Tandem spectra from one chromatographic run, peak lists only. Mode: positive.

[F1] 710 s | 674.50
strong (>30%): 464.2829 629.2196 665.3227 653.3282 461.1568 333.1413 664.2965 651.2678 658.3649 530.2160 547.2162
medium (5-30%): 511.2013 637.3402 479.1705

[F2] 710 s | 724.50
strong (>30%): 721.2094 515.0984 722.2095
medium (5-30%): 711.3547 517.1137 709.3391 705.2379 715.3950 516.1105 707.2915 703.2106 311.0122 702.3607 712.3703

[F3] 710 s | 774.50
strong (>30%): 755.3785 758.2264 756.3840 764.4595 769.3737 759.3884 751.4083 764.1057 760.2251 759.1997 768.4959
medium (5-30%): 757.3778 760.3739 757.2976

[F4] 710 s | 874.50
strong (>30%): 866.5312 871.3822 862.4702 274.0921 857.3364 860.4625 855.2168 867.5074 869.4818 866.4080 852.4523 839.4415 855.0522 862.9627

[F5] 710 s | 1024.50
strong (>30%): 1006.5167 1011.5182 1007.9886 1016.4540 1003.4944 274.0950 1022.2941 1010.1011 1002.4919 1009.8454 1010.5600 1015.5006 1020.2678 1021.8215

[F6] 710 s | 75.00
strong (>30%): 59.0485
medium (5-30%): 69.0427 53.0385 61.0368 53.0008 58.0630

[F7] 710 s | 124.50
strong (>30%): 118.0853 58.0656
medium (5-30%): 59.0502 73.0656 65.0393 121.0281 72.0801 84.9615 91.0556 103.0527 79.0537 70.0643 121.0871 59.0726

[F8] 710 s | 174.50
strong (>30%): 114.9611 142.9923 149.0226 96.9499 135.0444 171.0201 105.0689
medium (5-30%): 163.0397 107.0475 121.0287 130.0620 91.0512 89.0607 156.0762

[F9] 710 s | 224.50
strong (>30%): 205.1610 149.0234 91.0543 93.0692 129.0660
medium (5-30%): 220.1813 145.1015 159.0652 177.0530 133.1028 77.0392 163.1090 67.0537 211.1364

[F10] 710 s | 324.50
strong (>30%): 215.1163 315.1342 302.2330 255.1109 241.0959 301.1472 297.1197 227.1170 269.1302
medium (5-30%): 283.1058 287.1392 85.0283 187.1246 316.1378

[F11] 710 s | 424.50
strong (>30%): 414.2980 409.1991 415.1771
medium (5-30%): 401.1756 237.1500 185.1211 410.1987 133.0881 411.1927 417.1691 416.2040 405.1769 412.2871 337.2449

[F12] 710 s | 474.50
strong (>30%): 430.2976 445.1195 429.0823 341.0195 466.3125 229.1445 446.1270 448.3049 147.0663 221.0841 431.2954 412.2883 430.0902
medium (5-30%): 342.0210

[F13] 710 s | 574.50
strong (>30%): 563.2863 565.2967 555.2715 561.3053 561.4775 559.4797 551.2737 571.3050 553.2701 562.3156 554.3309 551.1906 562.5052 556.2678

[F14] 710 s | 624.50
strong (>30%): 610.1785 611.1851 355.0681 612.1847 414.3014 616.3834 615.4284 609.2908 385.3111 619.2907
medium (5-30%): 620.2862 617.4732 356.0657 606.3356

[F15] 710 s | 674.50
strong (>30%): 653.3271 464.2829 654.3268 665.2530 629.2244
medium (5-30%): 647.2321 461.1534 655.3439 651.3149 529.2045 511.1931 663.3037 668.2925 662.3466

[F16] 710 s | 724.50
strong (>30%): 721.2097 515.1091 722.2221
medium (5-30%): 711.3612 709.3005 517.1257 705.2280 311.0149 706.3887 720.2827 703.3179 719.2264 703.2291 720.6234

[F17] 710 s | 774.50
strong (>30%): 755.3751 771.4050 764.3771 768.3922 757.3740 760.2073 768.6696 760.4220 758.3738 767.3740 764.4422 756.3932 753.3347 760.8638

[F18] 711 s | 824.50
strong (>30%): 822.4965 810.3139 804.8182 805.3160 810.1959 821.3853 801.4422 803.4146 343.2082 815.4431 807.4224 820.4482 810.0648 808.4387

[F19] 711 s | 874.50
strong (>30%): 274.0932 866.5262 862.5012 871.3330 855.4330 292.1045 850.3995 857.4309 854.5038 863.4362 870.4023 868.5651 867.5559 867.4203

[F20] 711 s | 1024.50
strong (>30%): 1016.5207 1001.6252 274.0941 1008.5312 1021.4310 1017.5251 1015.4778 1014.0273 1020.1740 1012.6232 1007.8462 1005.5195 1006.0219 1008.6594

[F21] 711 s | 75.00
strong (>30%): 59.0496
medium (5-30%): 69.0449 61.0308 53.0027 60.0804 55.0520 73.0653 53.0393 58.0664 57.0550 65.0395 60.0502 58.0281
weak (<5%): 72.0818

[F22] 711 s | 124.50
strong (>30%): 118.0852 58.0645 59.0476
medium (5-30%): 59.0708 121.0284 65.0374 91.0526 73.0624 72.0802 116.0683 106.0623 77.0379 117.0694 120.0801

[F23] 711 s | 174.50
strong (>30%): 142.9932 114.9620 149.0240 135.0448 73.0644 91.0555 151.1109 163.0398 158.1017
medium (5-30%): 161.0951 135.1067 107.0497 145.0661 84.9628

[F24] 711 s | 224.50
strong (>30%): 205.1578 149.0239 220.1853 159.0685 207.1625 217.1063
medium (5-30%): 93.0705 129.0720 177.1269 215.1045 201.1418 165.0584 91.0563 145.1031

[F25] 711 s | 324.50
strong (>30%): 315.1342 215.1177 297.1232 255.1119 302.2312 287.1377 301.1491 317.1357 283.1081
medium (5-30%): 227.1195 316.1403 269.1288 257.1300 241.0972

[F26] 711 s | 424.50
strong (>30%): 409.1935 414.3004 411.1900 237.1477 413.1604 406.2276 412.2889
medium (5-30%): 415.2767 341.0249 385.1556 401.1897 112.8944 416.2841 207.0318

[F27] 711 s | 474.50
strong (>30%): 341.0183 445.1226 430.2941 429.0905 446.1254 229.1452 466.3178 412.2844 430.0952 431.3011 448.3082
medium (5-30%): 355.2677 462.1473 453.2276

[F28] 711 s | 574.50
strong (>30%): 563.2729 561.2670 564.2827 551.2463 555.2520 569.2887 565.2657 553.2979 569.2196 554.2936 385.3035 562.3370 565.3458 561.4739

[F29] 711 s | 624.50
strong (>30%): 610.1856 385.3069 611.1866 355.0688 414.3004 403.3219 612.1883 615.3776
medium (5-30%): 579.3503 616.3690 608.3399 619.4755 605.3331 386.3105

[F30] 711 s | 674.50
strong (>30%): 653.3339 654.3428
medium (5-30%): 464.2874 665.2585 655.3392 629.2234 651.2880 662.3295 333.1471 656.3530 461.1528 477.2940 529.2084 671.2198

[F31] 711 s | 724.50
strong (>30%): 721.2151 515.1050
medium (5-30%): 722.2123 711.3586 517.1197 715.2884 703.2142 707.3384 705.2360 709.1626 720.2889 714.3500 715.6207 311.0210

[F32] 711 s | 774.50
strong (>30%): 754.3442 755.3784 756.3894 761.2560 758.2134 760.4183 757.4215 753.3384 763.3477 751.6456 760.2415 759.3759 759.2018 772.3448

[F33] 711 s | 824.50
strong (>30%): 822.4994 810.1812 809.3622 810.0560 805.4434 819.4728 817.3611 810.3152 808.4301 805.0609 815.0598 815.1874 807.4717 804.9369

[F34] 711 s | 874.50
strong (>30%): 866.5333 867.5176 855.4573 274.0922 866.3709 870.5095 874.5110 859.9712 855.2291 860.4407 861.6222 869.0671 859.4237 860.9842

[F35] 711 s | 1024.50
strong (>30%): 1019.5512 1007.4670 1021.5290 1014.5316 1020.5269 1002.5266 1015.5069 1005.2720 274.0920 1009.1323 1008.5743 343.2078 1018.4924 1015.8821

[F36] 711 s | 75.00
strong (>30%): 59.0489 69.0432
medium (5-30%): 56.0518 61.0373 52.9997 65.0374 70.0624 60.0438 60.0812 72.0793 53.0367

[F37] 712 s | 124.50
strong (>30%): 118.0870 58.0665
medium (5-30%): 59.0502 59.0735 65.0381 73.0677 77.0389 72.0803 109.0101 108.0797 121.0264 81.0673 68.9802 119.0861

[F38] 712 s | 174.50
strong (>30%): 114.9620 142.9949 149.0240 135.0452 84.9590 133.0978 163.1287 121.0309 159.1073
medium (5-30%): 93.0675 151.1137 158.1495 105.0712 143.0816

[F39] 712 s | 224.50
strong (>30%): 205.1580 149.0238 159.0647
medium (5-30%): 203.1430 220.1813 145.1017 129.0695 219.1737 165.0549 217.1039 133.1008 91.0547 206.1627 177.0558

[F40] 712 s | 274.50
strong (>30%): 149.0217
medium (5-30%): 150.0241 205.0837
weak (<5%): 195.1051 252.1488 175.1072

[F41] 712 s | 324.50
strong (>30%): 215.1179 315.1322 227.1195 255.1145 302.2327 283.1064 269.1305 241.0964
medium (5-30%): 297.1221 85.0284 287.1366 313.2312 199.1668 311.1203

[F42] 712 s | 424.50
strong (>30%): 409.1963 414.3065
medium (5-30%): 401.2065 418.1720 413.2253 413.1035 415.1750 385.3167 410.2026 413.2857 407.1965 295.1041 112.8966 411.1944

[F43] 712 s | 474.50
strong (>30%): 445.1202 430.2985 341.0195 429.0919 466.3237 448.3112 457.2044 342.0176 461.1978 229.1441 447.1163 431.2964 430.0928 453.2124

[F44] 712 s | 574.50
strong (>30%): 555.2655 561.3281 569.2827 561.2459 385.3093 566.3298 560.2747 551.2402 553.2429 526.2510 568.2645 557.2563 572.2632 572.3621

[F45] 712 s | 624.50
strong (>30%): 385.3092 355.0704 610.1827 403.3244 611.1885 615.3917 619.2853 616.3587 612.1851
medium (5-30%): 439.3413 386.3153 601.2775 561.3408 597.3656

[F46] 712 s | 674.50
strong (>30%): 653.3331 654.3318
medium (5-30%): 655.3333 464.2836 529.2066 665.2606 656.3595 477.2991 667.3239 461.1552 629.2281 429.0864 668.2795 663.3094

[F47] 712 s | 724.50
strong (>30%): 721.2079 515.1044 722.2158
medium (5-30%): 711.3266 517.1309 516.1136 720.4157 311.0171 705.2354 713.3520 704.3752 721.3411 717.3918 720.3065

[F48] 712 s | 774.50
strong (>30%): 758.2071 751.1992 755.3567 770.4603 759.2111 766.6760 769.3978 762.4119 757.3891 760.2158 751.5294 765.4116 754.4606 761.3284

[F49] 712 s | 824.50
strong (>30%): 822.5101 815.3077 801.4011 810.1940 810.4394 802.4283 815.4362 809.3275 810.3204 810.3777 807.3620 818.4667 815.1912 812.3425

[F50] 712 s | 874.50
strong (>30%): 866.5146 872.5310 856.5297 861.6321 861.4058 862.4550 860.3207 868.5247 857.1750 274.0898 820.4312 292.1007 857.0425 867.4156

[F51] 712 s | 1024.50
strong (>30%): 1015.5050 1002.0307 1019.5147 1012.5953 1008.5258 1010.8353 1011.0075 1003.5535 1016.4967 1000.7463 1022.4806 1007.2471 1007.5186 1006.8344

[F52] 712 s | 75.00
strong (>30%): 59.0488 69.0457
medium (5-30%): 61.0388 72.0440 53.0020 70.0651
weak (<5%): 60.0463 56.0497

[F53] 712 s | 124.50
strong (>30%): 118.0876 58.0654
medium (5-30%): 59.0505 72.0809 121.0297 73.0650 103.0519 108.0817 65.0397 59.0722 70.0667 79.0541 109.0122 114.0924

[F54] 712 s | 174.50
strong (>30%): 142.9926 149.0236 114.9627 93.0651 170.0969 163.0412 145.0595 149.1209 162.1089 135.0440 107.0506 73.0651
medium (5-30%): 133.0642 115.0599

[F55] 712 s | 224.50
strong (>30%): 205.1575 149.0228 93.0691 159.0640 55.0540
medium (5-30%): 91.0550 217.1010 220.1805 95.0827 69.0691 209.1066 155.0712 129.0685 211.1343

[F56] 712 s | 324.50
strong (>30%): 315.1318 215.1154 255.1087 302.2315 227.1166 269.1275 301.1343 187.1229
medium (5-30%): 283.1035 287.1382 297.1208 293.2082 316.1370 314.2355

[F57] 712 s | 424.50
strong (>30%): 409.1955 414.2959 410.2011 415.1831 401.1706 221.0803 385.3097 417.1471 391.1850 149.0236 112.8957 415.3016 237.1480 295.1029

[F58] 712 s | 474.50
strong (>30%): 465.3333 445.1205 341.0149 466.3183 430.2965 429.0905 448.3024
medium (5-30%): 229.1422 221.0827 412.2866 430.0919 342.0164 467.3197 459.2069

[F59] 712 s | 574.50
strong (>30%): 557.2247 562.3190 385.3111 563.2859 561.2887 561.3403 551.5000 543.3537 559.4727 551.2614 567.2614 555.2353 556.2819 564.3102

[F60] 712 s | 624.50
strong (>30%): 385.3109 610.1836 355.0733 611.1844 403.3203 615.3714 612.1808 386.3182
medium (5-30%): 616.3834 561.3433 414.2989 356.0708 613.1979 597.3730

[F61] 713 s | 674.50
strong (>30%): 653.3273 654.3342
medium (5-30%): 655.3287 464.2805 665.2629 333.1434 667.3258 477.3010 629.2301 647.2370 529.2064 656.3497 668.2787 511.1971

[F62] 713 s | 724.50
strong (>30%): 721.2098 515.1071 722.2097 703.2097
medium (5-30%): 711.3461 311.0178 517.1178 705.3268 713.3340 516.1077 717.2560 716.3560 707.3397 709.2516

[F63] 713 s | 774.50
strong (>30%): 755.3839 759.2184 753.3243 762.2206 761.2058 758.2267 751.2322 763.4116 756.3841 762.6777 760.2304 752.4030 762.4194 766.2874

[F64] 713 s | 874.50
strong (>30%): 866.5264 865.3929 867.5244 579.5195 861.4224 862.4855 859.6474 857.3161 850.7288 274.0967 854.3557 859.4528 864.4338 851.1018

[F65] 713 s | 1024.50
strong (>30%): 1020.5442 1015.5079 1022.0201 1020.3948 1008.5410 1008.3731 1017.2684 1021.7176 274.0966 1018.4301 1005.3809 1004.1790 1008.9515 1017.0663

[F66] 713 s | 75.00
strong (>30%): 59.0479
medium (5-30%): 58.8658 69.0417 53.0013 70.0639 61.0285 60.0506 53.0379 60.0806 73.0625 65.0360
weak (<5%): 58.0664

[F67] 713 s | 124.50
strong (>30%): 118.0869 59.0490 58.0657
medium (5-30%): 73.0645 121.0310 65.0377 59.0714 91.0529 108.0815 93.0596 72.0821 121.0675 122.0950 119.0867

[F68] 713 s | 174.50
strong (>30%): 114.9602 149.0233 135.0454 163.0389 142.9937 135.0954 84.9585 163.1218 107.0478 162.1147 158.0931 121.0284 73.0648 159.0907

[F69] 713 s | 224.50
strong (>30%): 205.1582 149.0225 220.1823
medium (5-30%): 219.1721 177.0546 145.1007 159.0632 217.1024 206.1606 129.0710 165.0569 73.0623 77.0379 181.0950

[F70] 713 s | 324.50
strong (>30%): 215.1182 315.1340 241.1006 314.2379 302.2378 297.1281 287.1440 269.1338 283.1122 301.1473
medium (5-30%): 227.1200 316.1483 255.1191 187.1257

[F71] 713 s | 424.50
strong (>30%): 409.2009 414.2998 402.2899 411.1965 412.2874 410.2048 403.3203 415.2977 413.1369 385.3133 403.1660 149.0234
medium (5-30%): 383.1213 408.2149

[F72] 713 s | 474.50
strong (>30%): 445.1173 341.0159 430.2933 429.0890 466.3155 446.1160 462.1502 448.2993 459.1885 447.1093 465.2146 221.0813 431.2942 462.2760

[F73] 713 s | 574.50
strong (>30%): 561.3461 385.3142 563.2845 561.2759 557.2418 554.2499 567.2351 565.2602 555.2620 551.2696 560.3141 569.3126 559.2560 553.2627

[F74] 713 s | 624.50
strong (>30%): 610.1891 611.1880 385.3092 615.3698 355.0681 612.1801 403.3236
medium (5-30%): 613.1829 616.3732 461.3237 617.4556 356.0729 386.3167 579.3517

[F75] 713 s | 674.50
strong (>30%): 653.3274 654.3318
medium (5-30%): 464.2849 655.3381 657.3307 669.2950 529.1994 665.2502 477.3003 661.3007 647.2325 667.3323 333.1478 461.1568

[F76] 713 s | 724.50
strong (>30%): 721.2087 515.1083 711.3514 708.3698 517.1104 720.4306 311.0078 722.2094 714.3569
medium (5-30%): 716.3498 701.3726 713.2728 704.3547 706.4348

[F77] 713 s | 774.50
strong (>30%): 755.3818 758.4255 759.2197 765.3831 751.2917 757.4208 758.2097 750.3207 756.3960 760.2114 760.3365 771.3869 766.3446 762.2078

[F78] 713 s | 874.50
strong (>30%): 866.5392 859.4390 274.0935 852.7939 867.5261 851.3863 866.3998 861.4549 853.4827 860.4402 852.2988 865.3796 859.7757 856.5793

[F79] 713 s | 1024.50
strong (>30%): 1015.4510 1020.5513 1012.4608 1013.3220 1019.5439 1016.6199 1002.0750 1001.5373 1011.4654 1012.8486 1003.3324 1017.4666 1005.7822 1013.5252

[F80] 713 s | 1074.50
strong (>30%): 274.0916 292.1046 1063.6146 1057.8081 1067.2755 1056.6384 1060.4917 1072.9088 1056.8445 1060.9672 1069.5332 1063.8438
medium (5-30%): 1065.5579 1070.5096

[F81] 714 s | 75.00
strong (>30%): 59.0492
medium (5-30%): 69.0446 53.0023 53.0388 61.0278 56.0523 60.0815 61.0404 58.0648

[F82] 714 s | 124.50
strong (>30%): 118.0863 59.0485
medium (5-30%): 58.0638 120.0791 73.0645 72.0799 119.0874 122.0969 108.0816 100.0724 59.0719 91.0512 117.0681 109.0998

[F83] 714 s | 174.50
strong (>30%): 149.0213 114.9594 142.9918 128.0601 170.0944 135.0427 133.0654 77.0366 162.1124 163.1142 153.1281 163.0363 146.0822
medium (5-30%): 131.0839

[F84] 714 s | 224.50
strong (>30%): 149.0223 205.1564
medium (5-30%): 220.1799 165.0546 91.0547 145.1013 206.1623 217.0991 135.1155 159.0635 121.0647 215.1632 199.1327 73.0634

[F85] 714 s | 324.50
strong (>30%): 215.1179 314.2351 315.1344 255.1120 301.1454 130.0491 85.0258
medium (5-30%): 227.1143 288.1460 283.1080 297.1229 316.1507 302.2325 317.1295

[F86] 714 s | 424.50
strong (>30%): 409.1963 402.2815 385.3094 414.2986 410.2017 281.0520 415.2298
medium (5-30%): 411.1907 407.2072 295.1056 321.2531 412.2847 401.1778 404.1807

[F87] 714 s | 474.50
strong (>30%): 341.0164 445.1227 429.0887 430.2961 369.1211 459.1828 463.2381 466.3152 446.1236 342.0177 412.2849 465.2888 147.0648 430.0883

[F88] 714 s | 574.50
strong (>30%): 563.2780 571.2512 561.3438 561.2686 385.3086 569.2968 555.2046 551.5051 564.3011 562.3488 553.2391 565.2092 552.5111
medium (5-30%): 572.2407

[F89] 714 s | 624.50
strong (>30%): 610.1819 385.3090 355.0645 611.1815 403.3185 612.1784 615.3687 597.3507
medium (5-30%): 356.0676 439.3373 616.3710 386.3128 579.3567 357.0659

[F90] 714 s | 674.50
strong (>30%): 653.3306 654.3274
medium (5-30%): 655.3317 656.3638 629.2219 477.2970 464.2846 529.2106 665.3308 665.2442 667.3264 668.2764 661.3587 461.1521

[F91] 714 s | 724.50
strong (>30%): 721.2119 711.3625
medium (5-30%): 515.1066 720.3268 709.3401 722.2325 517.1252 705.2686 703.2030 707.3244 706.2346 311.0112 715.2073 701.3878

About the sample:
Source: Homo sapiens
Acquired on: TripleTOF 5600+
Method: SWATH positive mode
Clinical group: NASH with hepatocellular carcinoma
Material: serum
Title: Metabolomics and Lipidomics Screening Reveal Reprogrammed Signaling Pathways toward Cancer Development in Non-Alcoholic Steatohepatitis
